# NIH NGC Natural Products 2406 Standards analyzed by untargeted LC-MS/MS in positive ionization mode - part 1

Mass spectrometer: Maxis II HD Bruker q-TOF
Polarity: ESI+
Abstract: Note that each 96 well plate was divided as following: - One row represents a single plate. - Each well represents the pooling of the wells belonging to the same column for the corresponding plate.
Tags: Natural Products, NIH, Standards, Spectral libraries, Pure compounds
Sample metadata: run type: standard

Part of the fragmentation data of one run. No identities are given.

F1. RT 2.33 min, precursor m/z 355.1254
#Mass	rel_int
79.022	11
103.055	6
105.049	3
131.050	77
132.053	6
147.048	3
159.046	8
160.013	2
160.050	2
161.061	3
173.063	2
175.047	2
189.056	100
190.060	7
198.071	3
201.057	4
203.035	7
203.072	8
205.051	4
231.104	70
232.107	6

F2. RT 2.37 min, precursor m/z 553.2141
#Mass	rel_int
131.050	21
132.053	3
159.046	4
161.061	2
189.056	100
190.059	12
203.038	6
203.072	7
205.049	3
231.104	55
232.106	6
259.099	7

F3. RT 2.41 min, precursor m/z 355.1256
#Mass	rel_int
79.023	7
117.066	5
118.080	3
131.049	68
132.053	5
146.070	2
161.062	9
171.075	3
184.059	2
189.057	100
190.058	6
198.075	2
201.056	2
203.035	2
203.066	3
205.046	5
226.014	2
231.105	36
232.100	4
249.016	3
261.027	2

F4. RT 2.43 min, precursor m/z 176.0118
#Mass	rel_int
70.986	3
77.000	7
77.956	3
77.986	7
78.078	3
78.987	3
86.004	39
86.994	7
90.984	3
95.009	100
96.008	6
99.009	3
103.044	4
104.014	22
105.014	3
107.000	4
116.004	10
117.004	3
119.989	4
125.010	10
134.968	2
146.007	7

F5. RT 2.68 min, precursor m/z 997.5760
#Mass	rel_int
81.071	11
93.071	10
109.101	16
119.081	8
140.072	37
145.102	8
161.098	11
167.075	8
182.081	21
199.107	12
200.092	13
229.126	12
246.153	9
247.135	81
248.137	11
259.172	32
262.145	100
274.178	17
292.190	51
422.231	15
440.248	16
458.253	21

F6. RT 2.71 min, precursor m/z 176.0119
#Mass	rel_int
74.975	3
76.997	13
86.004	46
86.935	4
86.994	11
88.004	6
94.923	4
95.010	100
96.006	4
97.992	4
102.019	3
102.957	4
103.899	4
104.015	36
107.003	3
116.006	41
116.995	5
118.000	5
125.012	8
146.009	17
147.005	7
155.013	4

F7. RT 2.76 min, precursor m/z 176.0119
#Mass	rel_int
76.998	13
86.004	35
86.995	12
95.010	100
95.877	4
96.008	8
97.005	6
99.008	4
100.987	5
104.015	55
105.013	5
107.003	7
108.011	5
108.997	2
109.993	7
110.997	5
116.007	35
118.995	4
125.013	10
137.004	5
137.998	4
146.006	6

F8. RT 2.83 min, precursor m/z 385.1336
#Mass	rel_int
103.054	56
104.055	6
105.035	19
113.977	6
121.030	4
131.050	100
132.056	4
145.041	4
147.040	6
149.020	3
167.036	6
181.051	35
187.070	6
191.021	5
219.144	6
220.120	7
234.907	3
279.041	5
311.092	5
339.152	8
385.135	6

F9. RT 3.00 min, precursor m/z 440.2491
#Mass	rel_int
93.072	16
95.049	14
119.086	17
128.063	10
131.053	52
131.084	12
134.084	14
149.054	10
157.100	14
159.051	11
159.080	11
167.075	15
173.099	19
177.017	10
177.090	10
189.056	100
195.031	11
231.100	42
311.054	30
312.063	19
350.138	12
422.243	10

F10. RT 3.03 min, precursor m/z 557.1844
#Mass	rel_int
182.039	2
189.062	1
197.036	1
212.052	1
227.032	27
228.037	2
230.059	1
235.067	1
251.065	1
265.085	6
266.093	1
281.082	1
282.088	4
283.092	7
297.067	2
299.090	4
300.065	1
333.223	1
353.139	1
387.128	1
399.089	2
557.179	100

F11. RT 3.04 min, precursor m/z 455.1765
#Mass	rel_int
209.010	2
299.056	6
311.052	7
312.058	3
323.065	3
325.034	26
326.039	5
327.051	100
328.054	16
353.101	13
381.099	6
383.114	17

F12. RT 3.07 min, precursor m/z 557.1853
#Mass	rel_int
79.015	6
147.043	8
189.055	9
190.036	8
195.090	8
204.076	6
226.050	10
227.031	20
228.035	9
232.103	6
277.150	7
281.082	12
283.093	16
299.089	25
330.111	6
340.175	7
341.246	7
352.084	6
362.163	8
522.330	6
526.192	6
557.184	100

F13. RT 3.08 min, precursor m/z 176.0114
#Mass	rel_int
76.980	10
76.999	15
79.023	5
85.923	12
86.005	31
86.865	5
86.993	37
87.998	9
88.939	11
95.010	100
96.007	22
99.964	10
104.014	28
105.016	8
107.004	13
116.005	57
118.945	5
120.961	16
134.985	7
138.977	6
146.009	15
147.007	8

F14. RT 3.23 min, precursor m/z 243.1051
#Mass	rel_int
103.055	58
105.044	21
115.053	22
117.070	24
128.063	21
129.072	21
131.050	100
141.070	11
145.068	21
153.069	12
155.089	8
159.045	14
169.060	9
171.045	17
173.059	24
175.041	33
185.059	25
187.040	14
189.057	77
201.056	33
213.058	17
243.102	56

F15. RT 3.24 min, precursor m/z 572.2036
#Mass	rel_int
189.054	8
201.094	5
203.028	4
203.070	3
227.034	65
228.038	8
229.037	4
232.104	4
243.103	5
245.057	3
263.129	4
265.084	34
266.086	18
267.096	5
281.075	4
297.075	10
297.113	21
298.074	3
298.118	6
399.083	7
400.084	3
572.200	100

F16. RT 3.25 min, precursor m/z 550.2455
#Mass	rel_int
103.055	5
131.050	23
132.056	5
147.046	3
159.046	7
161.058	5
187.037	9
189.056	100
190.059	7
201.055	9
203.035	4
203.071	15
205.028	4
205.054	5
217.086	4
231.104	41
232.106	10
243.103	86
244.105	9
259.096	7
281.117	6
501.196	6

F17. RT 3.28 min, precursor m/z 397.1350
#Mass	rel_int
83.013	2
93.072	2
133.028	2
152.060	2
159.034	2
203.073	3
211.071	2
214.057	2
228.063	2
231.029	3
255.072	5
283.067	3
284.072	10
285.224	3
296.049	2
310.127	2
312.070	10
313.072	10
314.084	5
341.068	100
342.070	16
382.078	2

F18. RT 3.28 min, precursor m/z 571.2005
#Mass	rel_int
157.105	4
159.045	4
165.127	5
175.156	5
177.040	5
187.030	4
189.055	7
201.061	6
227.035	18
231.102	12
233.102	7
265.089	4
276.105	4
281.075	9
282.175	5
297.072	4
313.105	22
355.056	16
356.116	6
441.146	10
457.141	6
571.195	100

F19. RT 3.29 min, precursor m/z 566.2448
#Mass	rel_int
131.047	22
148.836	17
161.066	14
177.057	14
189.054	74
190.061	28
199.042	10
203.073	30
205.052	23
219.064	16
231.101	14
232.105	24
241.090	16
259.097	15
260.112	16
273.113	30
274.118	15
295.136	14
313.146	10
417.133	100
419.147	14
517.209	10

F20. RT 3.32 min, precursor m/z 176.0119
#Mass	rel_int
76.998	5
77.985	4
78.985	4
86.006	49
86.995	9
87.993	3
95.010	100
96.008	15
97.006	4
104.013	27
109.024	5
109.986	4
116.005	25
118.941	3
125.011	4
126.011	4
137.003	3
146.008	14

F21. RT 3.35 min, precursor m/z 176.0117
#Mass	rel_int
76.999	8
79.020	4
86.005	33
86.996	4
95.009	100
95.999	8
104.014	28
107.006	6
109.003	4
116.007	28
116.097	3
118.002	3
118.921	2
118.994	3
137.003	2
146.006	7

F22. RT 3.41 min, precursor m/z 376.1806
#Mass	rel_int
71.049	2
121.068	3
159.044	3
175.042	4
177.056	100
178.059	7
203.035	45
204.037	5
229.092	2
257.079	2
275.092	63
276.101	4

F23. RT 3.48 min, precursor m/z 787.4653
#Mass	rel_int
152.107	25
171.112	29
214.119	13
237.159	9
242.114	43
256.166	15
275.141	65
332.195	15
341.185	39
342.187	12
350.211	42
355.235	17
360.193	100
361.195	16
426.236	10
440.285	17
445.243	66
446.249	18
544.310	29
601.334	11
681.386	15
690.380	30

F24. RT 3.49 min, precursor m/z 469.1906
#Mass	rel_int
137.025	2
189.020	3
207.025	3
298.048	5
299.055	5
311.055	11
312.059	4
323.053	13
339.087	25
340.089	8
341.066	33
353.107	2
355.083	16
356.059	2
363.090	6
379.119	31
380.124	4
381.097	4
395.119	3
413.123	100
414.128	16

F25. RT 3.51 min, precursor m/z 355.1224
#Mass	rel_int
79.021	2
177.050	2
193.020	3
194.026	2
199.041	5
200.129	3
202.021	5
203.037	8
209.019	2
211.030	3
216.042	7
217.997	2
220.022	3
227.028	3
245.044	100
246.052	15
249.060	2
307.043	2
351.012	2

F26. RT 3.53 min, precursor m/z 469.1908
#Mass	rel_int
195.030	2
270.051	4
298.044	7
299.053	8
311.054	18
312.058	3
323.057	12
339.085	34
340.063	2
340.091	5
341.064	56
342.069	5
353.100	6
355.081	23
356.087	4
363.087	5
364.096	2
379.119	3
381.099	4
413.123	100
414.127	18
469.187	7

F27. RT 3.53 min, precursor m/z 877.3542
#Mass	rel_int
189.055	8
299.045	2
311.055	13
313.071	2
325.072	2
365.105	11
366.108	3
395.900	2
413.201	2
431.271	2
439.080	3
439.177	100
440.182	22
441.182	3
487.176	3

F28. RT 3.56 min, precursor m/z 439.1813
#Mass	rel_int
177.019	4
195.030	3
213.055	3
311.056	100
312.059	14
325.070	6
347.093	2
365.102	8
383.113	67
384.117	13

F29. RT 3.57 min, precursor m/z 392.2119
#Mass	rel_int
103.051	6
104.057	7
117.070	6
121.067	8
123.115	7
131.051	93
132.053	6
134.980	7
157.031	6
175.037	18
178.023	15
189.054	100
190.060	28
190.968	7
203.033	9
203.066	16
228.034	13
231.105	75
232.108	9
242.047	6
256.074	7
265.076	7

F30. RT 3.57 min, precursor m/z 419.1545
#Mass	rel_int
135.044	2
137.025	3
149.025	2
161.062	3
217.052	2
229.052	4
231.762	2
333.073	2
334.092	3
335.093	3
336.061	8
349.072	4
350.070	2
351.083	7
360.095	2
363.092	7
364.086	2
389.101	15
390.097	3
391.119	3
404.123	2
419.148	100

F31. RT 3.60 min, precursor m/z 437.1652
#Mass	rel_int
311.054	18
312.063	3
323.054	15
324.061	5
339.086	8
381.097	100
382.101	18
383.111	2
437.159	12

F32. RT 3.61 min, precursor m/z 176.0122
#Mass	rel_int
76.988	4
77.984	3
86.004	35
86.993	10
87.990	7
88.909	2
94.952	4
95.010	100
95.113	2
97.996	4
104.016	25
107.002	17
116.009	23
117.005	4
139.120	2
146.001	3

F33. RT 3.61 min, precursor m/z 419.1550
#Mass	rel_int
131.050	5
134.033	2
201.015	2
229.050	21
309.067	3
349.076	5
363.087	100
364.089	17
419.149	65

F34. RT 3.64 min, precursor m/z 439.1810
#Mass	rel_int
137.022	2
159.046	3
175.037	2
177.017	6
203.044	2
213.056	5
227.074	3
293.076	3
310.047	2
311.001	3
311.055	100
312.063	6
336.938	2
347.091	3
350.079	3
365.102	18
368.138	2
382.106	3
383.112	39
384.116	10
439.176	30

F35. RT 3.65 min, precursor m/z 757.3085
#Mass	rel_int
93.071	9
107.086	5
135.118	8
245.045	100
246.051	13
257.045	27
258.050	5
269.045	5
269.078	2
285.077	3
293.081	2
297.079	5
311.093	32
312.097	6
323.093	16
324.096	3
379.157	24
380.156	6
445.202	16
446.205	5
457.202	4
513.264	5

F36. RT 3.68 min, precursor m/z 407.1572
#Mass	rel_int
83.047	6
147.044	10
153.074	7
175.050	12
176.046	10
183.028	8
184.082	5
187.077	5
189.055	7
190.062	6
200.080	7
213.054	25
214.001	6
214.061	36
229.090	100
230.086	10
240.023	5
247.094	14
249.019	6
269.060	8
329.138	63
330.142	11

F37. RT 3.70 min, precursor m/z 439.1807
#Mass	rel_int
117.070	2
129.070	4
131.086	2
159.043	6
171.087	3
177.018	3
185.065	3
187.077	6
213.055	16
311.057	40
312.060	3
319.095	5
347.096	15
348.109	3
349.070	7
350.078	6
365.103	100
366.104	21
367.113	3
383.110	15
384.120	6
421.174	3

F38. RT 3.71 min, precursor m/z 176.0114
#Mass	rel_int
72.992	7
77.001	15
77.988	10
86.004	49
86.995	10
87.929	6
92.121	4
95.010	100
95.988	12
96.006	8
97.004	5
104.017	43
116.007	50
117.009	9
117.999	17
118.944	6
125.012	14
134.978	7
137.003	10
146.006	8

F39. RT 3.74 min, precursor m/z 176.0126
#Mass	rel_int
77.000	9
86.003	28
86.990	9
87.956	6
89.981	7
95.008	100
96.008	9
100.938	6
104.015	68
110.995	6
116.006	20
116.115	11
117.003	8
118.949	8
125.011	25
146.009	15
159.158	15

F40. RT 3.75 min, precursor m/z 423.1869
#Mass	rel_int
165.018	6
169.063	3
189.050	3
195.029	4
280.076	3
283.065	5
295.062	72
296.065	24
303.107	3
307.062	10
309.069	9
321.060	4
331.094	4
335.102	6
337.103	3
349.110	6
351.125	3
363.128	6
367.120	24
368.130	5
405.176	4
423.182	100

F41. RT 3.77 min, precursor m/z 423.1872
#Mass	rel_int
109.030	2
165.014	2
195.027	3
277.092	4
295.061	87
296.065	14
307.062	8
308.068	2
309.079	5
331.100	5
332.098	5
349.109	18
350.112	6
351.121	2
363.119	3
367.121	100
368.122	14
405.167	7
423.182	23

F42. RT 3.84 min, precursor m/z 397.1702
#Mass	rel_int
79.055	2
81.070	7
93.069	2
107.085	2
119.058	2
135.118	6
153.128	10
171.044	3
177.055	4
199.041	5
203.032	2
216.044	4
217.050	2
227.035	4
229.048	4
245.046	100
246.050	12
257.044	5
285.040	10
397.165	2

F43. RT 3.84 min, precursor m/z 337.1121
#Mass	rel_int
131.050	15
133.036	6
157.071	8
165.031	7
189.051	17
201.047	11
224.042	7
231.099	9
256.076	8
258.281	11
265.073	6
270.062	8
271.056	7
283.029	6
283.059	44
293.020	6
295.061	17
307.067	8
308.064	15
321.085	15
322.084	9
337.110	100

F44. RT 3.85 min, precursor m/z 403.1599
#Mass	rel_int
123.082	3
131.050	11
133.060	6
135.122	4
153.018	3
161.056	7
164.047	5
203.139	3
207.023	3
217.101	3
229.051	40
230.056	7
267.076	3
279.060	4
291.064	3
333.080	5
346.096	3
347.095	100
348.066	4
348.094	13
373.126	3
403.156	59

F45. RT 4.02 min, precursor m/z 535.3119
#Mass	rel_int
83.084	10
121.100	10
131.049	55
132.052	10
139.044	11
142.075	10
143.054	10
147.040	16
159.045	18
160.969	10
182.070	11
187.049	12
189.056	92
190.061	11
203.075	28
231.048	10
231.106	100
277.218	32
307.143	15
313.153	11
363.203	9
466.169	10

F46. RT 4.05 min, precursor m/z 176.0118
#Mass	rel_int
74.979	3
86.007	41
86.989	9
87.087	6
89.999	5
95.009	100
104.012	6
107.001	4
116.008	16
117.004	4
118.028	7
120.003	4
120.083	3
125.021	8
146.008	5
153.850	2
154.969	3

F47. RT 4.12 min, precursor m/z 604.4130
#Mass	rel_int
91.054	10
103.039	100
121.066	17
131.070	9
133.088	11
147.068	9
149.097	9
163.113	12
165.092	19
175.097	21
191.092	14
207.130	11
235.118	23
247.205	32
253.144	9
279.144	11
291.234	19
329.194	17
335.261	9
461.240	43
587.389	20
604.408	85

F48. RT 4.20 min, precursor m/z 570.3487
#Mass	rel_int
95.085	3
131.050	19
133.104	3
135.118	2
159.045	8
175.039	5
177.059	4
189.025	3
189.056	100
190.061	11
201.053	2
203.035	16
203.069	9
205.051	5
231.102	62
232.105	5
259.104	4
499.293	3

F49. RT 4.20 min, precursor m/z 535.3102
#Mass	rel_int
80.951	13
105.069	8
131.049	52
147.051	18
147.122	9
159.045	13
177.057	17
178.029	10
189.058	100
203.035	12
205.054	28
210.060	8
217.098	10
229.083	12
231.104	20
259.205	9
291.202	9
310.049	9
311.054	8
331.206	10
374.030	10
535.305	14

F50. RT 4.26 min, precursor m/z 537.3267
#Mass	rel_int
81.070	6
95.051	8
131.050	41
134.038	7
147.080	5
155.088	6
159.043	11
161.133	5
175.036	5
189.011	5
189.056	100
203.011	6
205.050	28
217.184	5
226.059	9
231.103	35
246.110	5
279.232	11
293.133	7
294.131	6
345.167	5
435.244	6

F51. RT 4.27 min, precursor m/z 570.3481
#Mass	rel_int
99.081	10
105.070	15
107.052	10
109.102	9
120.092	9
131.050	27
133.097	11
151.114	11
159.048	33
161.065	9
179.147	31
189.053	100
203.037	8
207.125	9
231.103	88
243.068	9
259.100	16
277.218	42
278.213	12
295.239	13
519.289	11
553.434	9

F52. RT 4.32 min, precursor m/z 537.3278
#Mass	rel_int
95.087	3
131.051	36
132.055	3
147.047	5
159.043	5
162.029	3
175.039	22
189.056	100
190.030	5
190.058	10
201.057	3
203.035	13
203.073	9
205.049	45
206.054	4
231.104	51
232.108	8
241.091	3
259.098	5
261.221	5
279.229	3
333.286	3

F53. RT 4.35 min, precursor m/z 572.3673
#Mass	rel_int
93.072	2
131.049	18
143.089	2
149.134	3
159.047	5
161.061	2
189.056	100
190.059	9
203.039	13
203.072	10
204.039	3
205.053	12
226.064	3
231.103	60
232.109	12
259.103	6
261.216	3
277.218	4
279.234	2
494.568	3
501.311	3
519.318	3

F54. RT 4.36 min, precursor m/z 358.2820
#Mass	rel_int
79.022	100
83.085	16
84.047	15
100.080	9
107.089	13
109.100	11
113.096	8
114.093	11
148.124	8
154.122	8
168.927	8
169.159	12
176.148	8
182.157	5
189.166	9
193.200	13
203.181	10
207.176	9
221.190	6
245.211	9
263.238	14
280.261	15

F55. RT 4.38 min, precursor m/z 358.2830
#Mass	rel_int
79.022	100
81.070	9
95.082	17
95.100	15
100.076	13
105.045	14
109.067	18
111.075	18
121.100	9
140.106	9
145.100	9
147.121	12
149.138	16
153.944	12
175.149	15
189.163	9
203.181	10
226.863	11
245.226	11
263.242	28
280.264	30

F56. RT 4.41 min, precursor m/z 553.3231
#Mass	rel_int
70.038	6
83.048	5
95.086	6
113.098	7
117.070	7
131.049	43
135.118	9
147.114	7
149.133	9
151.110	9
189.057	100
190.058	6
191.067	5
203.035	5
203.072	8
231.104	91
232.104	7
241.194	6
259.096	8
277.220	50
278.221	10
295.226	6

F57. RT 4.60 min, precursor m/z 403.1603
#Mass	rel_int
117.036	8
133.066	5
189.167	3
197.066	3
211.035	5
219.076	5
227.074	6
229.055	4
232.072	4
241.183	4
245.039	4
261.064	5
325.208	3
335.106	7
347.094	100
348.094	30
384.332	4
403.159	29

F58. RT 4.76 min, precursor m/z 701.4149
#Mass	rel_int
81.071	25
95.086	11
109.104	14
161.057	17
177.018	100
179.033	28
195.027	61
217.122	19
233.081	31
279.232	34
311.054	43
367.119	18
393.131	27
419.151	12
423.176	17
449.192	12
451.215	14
505.256	33
506.265	14
571.269	20
627.327	20
645.339	64

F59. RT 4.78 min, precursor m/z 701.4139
#Mass	rel_int
81.070	55
109.102	17
161.060	31
173.058	50
177.018	100
179.033	75
195.031	54
233.082	17
277.212	16
279.236	70
311.055	29
447.144	41
451.214	21
521.221	20
523.238	20
543.268	78
544.281	24
577.282	70
589.272	17
627.329	43
645.340	81
646.344	35

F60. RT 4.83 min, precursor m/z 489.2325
#Mass	rel_int
107.088	4
117.035	7
145.062	3
159.052	4
174.067	4
177.020	4
195.030	4
199.067	5
229.033	3
266.055	3
293.058	4
310.052	4
311.049	6
321.037	6
334.080	3
338.022	6
377.025	3
377.099	100
378.110	18
433.160	22
472.836	3
489.236	10

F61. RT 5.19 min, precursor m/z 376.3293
#Mass	rel_int
79.020	40
80.972	3
85.100	10
175.044	6
197.963	4
297.338	3
298.314	100
298.748	2
299.310	18
329.992	3

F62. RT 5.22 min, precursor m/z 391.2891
#Mass	rel_int
79.020	3
121.041	10
148.975	7
149.024	100
150.028	7
152.953	6
167.038	4
203.177	6
237.003	3
290.854	10
307.733	3
311.234	6
312.327	27
313.331	46
314.088	4
314.333	4
335.053	6

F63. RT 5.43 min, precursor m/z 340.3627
#Mass	rel_int
71.050	3
81.917	1
88.076	19
95.084	1
115.978	1
135.119	1
158.957	1
173.084	1
186.106	1
199.139	2
228.139	1
232.949	1
254.292	2
256.254	1
263.073	1
270.320	1
319.139	2
330.993	1
340.361	100
